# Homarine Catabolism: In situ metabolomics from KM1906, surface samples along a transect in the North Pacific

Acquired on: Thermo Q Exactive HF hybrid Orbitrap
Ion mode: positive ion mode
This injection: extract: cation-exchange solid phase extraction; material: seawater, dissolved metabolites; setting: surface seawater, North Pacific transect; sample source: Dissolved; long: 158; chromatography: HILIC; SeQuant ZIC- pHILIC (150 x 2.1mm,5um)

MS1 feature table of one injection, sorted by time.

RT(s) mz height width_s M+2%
876 300.928 4.4e4 21 -
876 338.885 2.2e4 8 -
876 295.973 2.1e4 21 -
876 576.832 1.9e4 10 -
876 493.900 1.9e4 6 -
876 497.858 1.8e4 9 -
877 208.934 2.3e4 33 -
877 520.837 1.6e4 16 -
878 227.258 1.7e4 33 -
879 140.959 4.1e4 43 -
879 456.883 3.0e4 48 -
879 186.952 2.8e4 29 -
879 124.041 1.9e4 9 -
879 384.403 1.7e4 123 -
880 230.175 1.8e4 57 -
880 356.279 1.7e4 72 -
880 172.097 1.6e4 23 -
880 522.872 1.6e4 6 -
880 141.047 1.5e4 55 -
881 124.051 2.0e4 57 -
881 101.079 1.6e4 19 -
882 85.051 6.8e4 9 -
882 120.056 4.4e4 18 -
882 178.986 2.5e4 83 -
882 369.135 2.0e4 45 -
883 123.055 3.5e4 25 -
883 207.018 2.6e4 58 -
883 133.134 1.5e4 17 -
884 218.936 5.8e4 48 -
884 96.056 5.7e4 22 -
884 168.946 5.2e4 53 -
884 144.081 2.2e4 19 -
884 202.180 1.8e4 46 -
884 477.869 1.6e4 38 -
884 214.984 1.6e4 45 -
884 378.862 1.5e4 15 -
885 136.062 2.5e4 35 -
885 157.074 1.9e4 32 -
885 447.347 1.7e4 7 -
886 150.091 1.8e4 30 -
